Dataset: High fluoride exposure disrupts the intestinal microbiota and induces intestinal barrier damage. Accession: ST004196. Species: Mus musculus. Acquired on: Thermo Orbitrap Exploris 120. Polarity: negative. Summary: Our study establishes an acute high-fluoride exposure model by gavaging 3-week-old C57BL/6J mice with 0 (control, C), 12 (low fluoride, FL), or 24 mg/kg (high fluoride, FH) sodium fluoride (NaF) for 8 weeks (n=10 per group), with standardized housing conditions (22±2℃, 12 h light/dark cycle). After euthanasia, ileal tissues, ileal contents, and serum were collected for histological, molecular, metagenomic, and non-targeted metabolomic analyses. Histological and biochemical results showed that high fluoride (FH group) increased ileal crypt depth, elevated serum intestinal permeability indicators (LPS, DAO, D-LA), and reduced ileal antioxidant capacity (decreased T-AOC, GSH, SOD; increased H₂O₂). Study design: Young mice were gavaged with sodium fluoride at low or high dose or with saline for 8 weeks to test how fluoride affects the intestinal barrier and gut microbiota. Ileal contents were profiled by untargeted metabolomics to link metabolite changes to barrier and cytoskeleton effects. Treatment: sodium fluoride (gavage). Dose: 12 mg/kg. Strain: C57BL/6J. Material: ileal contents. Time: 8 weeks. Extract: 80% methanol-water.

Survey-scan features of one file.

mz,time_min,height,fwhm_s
345.1002,4.24,1.9e6,4
298.6171,4.24,1.7e6,6
413.1615,4.24,1.3e6,2
596.2399,4.25,2.7e6,12
391.1768,4.25,2.3e6,5
128.5687,4.25,2.2e6,4
418.2256,4.25,2.3e6,5
546.2808,4.25,1.4e6,5
922.5700,4.25,1.1e6,3
492.2413,4.26,2.4e6,6
483.2405,4.26,1.5e6,4
128.8224,4.26,2.1e6,2
221.0846,4.27,2.2e6,7
199.9960,4.27,2.7e6,3
554.2595,4.27,1.9e6,3
513.9889,4.28,2.8e6,3
124.5732,4.28,1.2e6,3
379.1208,4.28,1.8e6,4
519.2876,4.28,1.6e6,5
288.1124,4.28,1.3e6,2
101.0240,4.29,1.0e6,3
529.7714,4.30,1.7e6,2
906.5749,4.30,1.3e6,2
541.2465,4.30,2.2e6,4
161.0450,4.31,1.4e6,24
527.2661,4.31,2.8e6,10
937.5515,4.31,1.3e6,2
521.3233,4.32,3.2e6,2
329.1055,4.32,1.6e6,3
298.6169,4.32,1.5e6,8
484.2090,4.32,1.0e6,1
525.2507,4.32,9.9e5,7
557.7798,4.32,9.0e5,2
456.2598,4.32,8.4e5,2
160.8416,4.32,5.9e5,4
296.6380,4.33,1.4e6,9
528.7635,4.33,1.3e6,3
215.0012,4.33,1.1e6,4
961.5801,4.33,8.0e5,2
356.1525,4.33,5.7e5,2
402.1943,4.33,4.7e5,3
465.2247,4.33,1.2e6,4
432.2415,4.33,7.0e5,3
209.0847,4.33,5.1e5,3
74.1542,4.33,5.1e5,3
920.5532,4.33,2.8e6,2
389.1624,4.33,1.8e6,4
514.5875,4.34,9.8e5,2
662.2142,4.34,8.7e5,3
225.0610,4.34,7.5e5,6
465.2471,4.34,6.0e5,2
253.0497,4.34,5.2e5,4
468.2158,4.34,1.3e6,3
419.2432,4.34,6.1e5,3
113.0241,4.34,4.8e5,2
484.2084,4.34,4.6e5,2
573.2444,4.35,8.9e5,6
519.3786,4.35,7.5e5,2
304.6136,4.35,4.4e5,3
405.1571,4.35,4.1e5,8
550.2829,4.35,3.2e6,4
497.2562,4.35,1.8e6,3
153.8681,4.35,8.3e5,6
572.3232,4.35,6.9e5,2
571.2915,4.35,4.9e5,5
201.8015,4.35,4.9e5,5
705.3289,4.35,4.8e5,4
431.1364,4.35,4.2e5,5
616.2212,4.36,8.1e5,5
346.5781,4.36,6.3e5,4
544.2637,4.36,4.6e5,3
639.2980,4.36,1.4e6,7
440.2642,4.36,7.5e5,2
561.2730,4.36,7.2e5,3
521.3110,4.36,5.1e5,1
569.2763,4.36,4.2e5,5
462.0516,4.36,3.9e5,6
244.0692,4.36,3.9e5,2
286.6030,4.37,2.3e6,6
498.7552,4.37,9.7e5,2
526.2828,4.37,9.6e5,5
289.6168,4.37,6.0e5,6
155.8652,4.37,6.0e5,6
573.7474,4.37,5.8e5,3
555.2620,4.37,4.5e5,4
445.1522,4.37,4.4e5,1
195.8103,4.37,3.1e6,6
199.8044,4.37,1.8e6,6
361.2008,4.37,1.8e6,2
296.5937,4.37,1.4e6,3
514.2429,4.37,1.0e6,2
461.7361,4.37,1.0e6,2
129.0554,4.37,8.0e5,16
469.7336,4.37,7.2e5,2
392.2276,4.37,5.1e5,2
441.1940,4.37,4.6e5,3
425.2532,4.37,4.1e5,2
918.5541,4.37,4.1e5,1
703.3253,4.38,2.9e6,6
547.3845,4.38,2.3e6,2
289.1203,4.38,1.8e6,6
420.2415,4.38,1.2e6,4
464.3006,4.38,1.2e6,3
939.5682,4.38,9.9e5,2
439.2805,4.38,8.8e5,2
460.7280,4.38,8.6e5,2
432.6498,4.38,8.5e5,1
459.2510,4.38,7.7e5,1
428.2100,4.38,7.0e5,2
540.2989,4.38,6.1e5,3
566.3094,4.38,5.1e5,1
449.2535,4.38,4.6e5,2
536.2772,4.38,6.7e5,3
429.2121,4.38,6.3e5,3
273.0760,4.38,6.2e5,1
578.2432,4.38,4.0e5,2
510.2873,4.39,3.3e6,3
542.2795,4.39,7.6e5,2
411.2379,4.39,7.1e5,3
440.2103,4.39,5.6e5,4
503.2490,4.39,1.0e6,4
539.3219,4.39,6.4e5,3
544.2759,4.40,1.7e6,2
521.3229,4.40,1.4e6,2
573.7880,4.40,1.2e6,2
533.3018,4.40,1.1e6,6
296.6335,4.40,1.0e6,3
582.2478,4.40,9.4e5,4
287.1045,4.40,6.9e5,10
545.7755,4.40,6.0e5,1
425.1657,4.40,4.3e5,7
599.3419,4.40,1.8e6,2
567.3166,4.40,1.4e6,3
479.3003,4.40,1.2e6,3
508.2727,4.40,1.1e6,4
119.0346,4.40,5.1e5,12
302.5979,4.40,5.0e5,11
537.7776,4.40,4.6e5,3
507.7493,4.40,1.9e6,2
993.6065,4.40,9.4e5,2
416.2103,4.40,7.2e5,3
539.1930,4.40,5.4e5,2
605.2523,4.41,9.5e5,3
493.3163,4.41,7.0e5,6
457.2350,4.41,6.8e5,3
558.7422,4.41,4.6e5,2
701.3093,4.41,4.0e5,3
481.3157,4.41,1.0e6,5
936.5479,4.41,8.7e5,3
495.3329,4.41,7.6e5,3
448.3057,4.41,6.9e5,1
663.3585,4.41,5.8e5,2
402.2311,4.41,5.2e5,4
461.2477,4.42,7.2e5,7
845.5388,4.42,7.0e5,1
420.1336,4.42,4.2e5,3
571.3427,4.42,3.4e6,4
847.5551,4.42,2.8e6,2
893.5064,4.42,2.7e6,3
938.5663,4.42,2.6e6,3
829.5444,4.42,2.2e6,3
918.5389,4.42,2.0e6,2
590.2447,4.42,2.0e6,4
541.2095,4.42,1.5e6,7
909.5002,4.42,1.5e6,4
548.2440,4.42,1.4e6,3
902.5973,4.42,9.6e5,2
921.5558,4.42,9.1e5,3
720.8961,4.42,8.0e5,4
703.8930,4.42,7.0e5,2
711.8917,4.42,6.4e5,3
412.1362,4.42,6.3e5,2
955.5782,4.42,5.6e5,4
851.5427,4.43,2.1e6,2
904.5579,4.43,2.0e6,3
92.3965,4.43,9.4e5,2
917.0422,4.43,8.9e5,2
909.5488,4.43,8.8e5,3
508.2070,4.43,7.3e5,3
486.2695,4.43,6.3e5,5
415.1780,4.43,5.8e5,3
978.6266,4.43,2.4e6,3
90.6192,4.43,2.3e6,2
462.7435,4.43,1.8e6,3
99.5035,4.43,1.2e6,3
867.5352,4.43,1.1e6,3
90.7307,4.43,1.1e6,2
492.7618,4.43,7.0e5,3
884.5877,4.43,6.8e5,2
395.2465,4.43,5.9e5,1
113.3220,4.43,4.5e5,2
367.2245,4.44,3.4e6,3
431.6421,4.44,2.8e6,3
757.2877,4.44,1.9e6,3
937.5685,4.44,1.9e6,3
635.7856,4.44,1.8e6,2
894.5088,4.44,1.7e6,3
755.5291,4.44,1.6e6,2
431.8826,4.44,1.3e6,3
951.5472,4.44,9.5e5,2
666.8873,4.44,8.9e5,2
555.2097,4.44,8.4e5,3
813.5497,4.44,7.1e5,3
99.6148,4.44,6.6e5,2
785.5664,4.44,6.6e5,2
393.1737,4.44,6.1e5,5
536.3211,4.44,5.2e5,2
568.1207,4.44,5.2e5,3
545.3132,4.44,4.3e5,4
75.2596,4.44,4.2e5,1
550.2403,4.44,4.2e5,3
956.5813,4.44,4.0e5,3
819.4907,4.44,3.3e6,3
431.1728,4.44,2.0e6,3
583.3117,4.44,1.7e6,2
507.2046,4.44,1.3e6,3
539.0971,4.44,1.0e6,2
905.5613,4.44,1.0e6,3
909.0457,4.44,9.4e5,2
446.2562,4.44,8.7e5,3
953.5624,4.44,8.0e5,4
449.1828,4.44,7.3e5,3
865.5237,4.44,5.8e5,2
837.5483,4.44,5.7e5,2
547.2693,4.44,4.3e5,5
295.5989,4.44,4.2e5,2
427.3158,4.44,4.0e5,2
462.2848,4.45,2.4e6,6
394.2433,4.45,1.9e6,3
490.2362,4.45,1.4e6,6
429.8855,4.45,1.3e6,3
475.2665,4.45,9.8e5,3
975.4782,4.45,5.6e5,4
527.3217,4.45,4.9e5,3
496.2966,4.45,4.0e5,5
977.6183,4.46,2.9e6,2
517.3156,4.46,2.0e6,4
455.2464,4.46,9.5e5,4
976.6123,4.46,8.7e5,2
785.9280,4.46,6.0e5,2
402.1944,4.46,4.3e5,6
242.1755,4.46,1.9e6,2
604.3027,4.46,6.3e5,2
992.6047,4.46,4.6e5,3
341.0722,4.47,1.7e6,4
993.6122,4.47,9.6e5,2
581.2829,4.47,8.5e5,3
605.3076,4.47,8.0e5,2
607.3061,4.47,4.2e5,1
581.7857,4.47,2.4e6,3
587.1612,4.47,1.4e6,6
496.3242,4.47,1.1e6,3
231.9310,4.47,6.0e5,11
542.2117,4.47,5.8e5,6
687.2672,4.47,5.6e5,2
251.0952,4.47,3.1e6,5
373.2582,4.47,2.7e6,3
589.2576,4.47,2.1e6,5
377.1051,4.47,1.2e6,7
517.1734,4.47,9.1e5,2
296.6381,4.47,5.9e5,3
509.2189,4.47,5.9e5,6
439.1782,4.47,5.3e5,7
417.1572,4.47,4.7e5,8
508.3268,4.48,2.9e6,2
417.2480,4.48,2.2e6,2
459.2515,4.48,2.1e6,7
556.2940,4.48,1.9e6,5
612.2605,4.48,1.7e6,5
442.2795,4.48,8.9e5,5
551.2812,4.48,7.8e5,2
279.7663,4.48,7.7e5,5
827.5273,4.48,6.8e5,2
447.2376,4.48,4.0e5,1
663.3724,4.48,4.0e5,2
891.4907,4.48,1.6e6,2
753.5135,4.48,1.0e6,3
492.2416,4.48,6.6e5,6
817.4756,4.49,2.3e6,3
475.2894,4.49,1.7e6,3
252.0727,4.49,5.4e5,3
311.1676,4.49,4.9e5,13
559.2941,4.49,4.7e5,4
811.5333,4.49,4.2e5,2
461.7361,4.49,2.5e6,3
365.2089,4.49,2.0e6,3
516.2717,4.49,1.6e6,4
429.1573,4.49,1.6e6,3
373.1677,4.49,1.5e6,14
392.2277,4.49,1.5e6,3
457.2614,4.49,1.1e6,3
546.2551,4.49,7.3e5,4
447.1679,4.49,6.4e5,3
619.3044,4.49,5.2e5,7
330.1371,4.49,5.0e5,3
375.2741,4.49,4.7e5,3
439.2246,4.49,4.6e5,2
485.2543,4.50,8.0e5,3
333.0889,4.50,7.9e5,2
360.1076,4.50,6.9e5,2
571.2907,4.50,4.6e5,4
828.5294,4.50,4.5e5,3
415.0476,4.50,4.5e5,3
589.1621,4.50,4.3e5,6
659.4720,4.50,4.2e5,2
195.8103,4.50,2.8e6,3
544.2584,4.50,2.0e6,2
277.7695,4.50,8.2e5,5
485.2915,4.50,6.7e5,3
754.5167,4.50,5.5e5,3
523.1990,4.50,5.0e5,5
490.0737,4.50,4.6e5,2
826.5126,4.50,4.5e5,2
201.8014,4.50,4.4e5,3
199.8044,4.51,1.6e6,4
265.1438,4.51,1.1e6,2
493.3157,4.51,4.6e5,5
483.2751,4.51,4.4e5,2
192.9282,4.51,4.0e5,3
481.3156,4.51,1.7e6,3
469.2254,4.51,1.4e6,3
112.9853,4.51,8.2e5,15
155.8652,4.51,5.7e5,5
425.3373,4.51,4.3e5,2
529.7718,4.52,2.4e6,2
888.5819,4.52,1.6e6,2
596.1980,4.52,1.1e6,3
301.2010,4.52,6.4e5,2
794.5412,4.52,6.3e5,1
473.2558,4.52,5.8e5,3
315.6238,4.52,5.3e5,8
539.3225,4.52,4.7e5,4
521.2730,4.52,4.6e5,2
316.6317,4.52,4.1e5,1
952.5433,4.52,3.0e6,2
929.6077,4.52,2.1e6,2
961.5800,4.52,2.0e6,2
500.2773,4.52,2.0e6,2
570.3090,4.52,1.1e6,7
527.2940,4.52,8.3e5,2
979.5927,4.52,7.3e5,2
733.4126,4.53,1.2e6,2
489.2692,4.53,1.1e6,2
478.3159,4.53,5.7e5,2
400.2688,4.53,5.6e5,3
499.2714,4.53,2.3e6,4
737.5191,4.53,1.6e6,2
687.3306,4.53,1.4e6,6
492.7618,4.53,1.1e6,2
420.2409,4.53,8.0e5,4
793.4018,4.53,4.6e5,2
922.5697,4.54,1.4e6,3
527.2189,4.54,9.9e5,7
412.1363,4.54,8.1e5,6
96.9550,4.54,4.3e5,1
483.2955,4.54,4.2e5,4
99.5033,4.54,4.0e5,2
561.3100,4.54,2.4e6,8
470.2747,4.54,2.0e6,3
90.8422,4.54,1.5e6,2
90.7292,4.54,1.2e6,2
838.5490,4.54,7.4e5,2
181.0713,4.54,4.9e5,9
616.2218,4.54,4.6e5,7
909.0446,4.55,3.4e6,2
90.1709,4.55,2.0e6,1
829.5450,4.55,1.8e6,3
113.3223,4.55,1.1e6,3
856.5915,4.55,9.8e5,2
400.1789,4.55,5.9e5,3
129.0190,4.55,5.7e5,8
348.1839,4.55,4.9e5,5
203.8938,4.55,4.6e5,2
111.0197,4.55,4.6e5,12
505.2092,4.55,4.2e5,2
529.3035,4.55,4.0e5,3
868.5567,4.55,2.4e6,1
940.5880,4.55,6.0e5,2
363.2159,4.55,4.2e5,3
90.1713,4.55,3.5e6,1
90.2828,4.55,1.9e6,2
101.9334,4.55,1.6e6,3
90.6172,4.55,1.5e6,1
833.5148,4.55,1.0e6,2
89.7231,4.55,6.9e5,1
936.5553,4.55,4.9e5,2
351.2164,4.55,4.8e5,5
466.2433,4.56,1.3e6,2
825.5138,4.56,9.2e5,2
701.8770,4.56,6.1e5,2
776.3738,4.56,4.2e5,2
702.8867,4.56,2.8e6,3
503.1722,4.56,2.2e6,2
909.6035,4.56,1.4e6,2
452.3002,4.56,1.3e6,2
847.5112,4.56,9.8e5,2
907.0296,4.56,9.4e5,2
700.8718,4.56,6.3e5,1
490.7463,4.56,5.0e5,3
454.3419,4.56,4.9e5,3
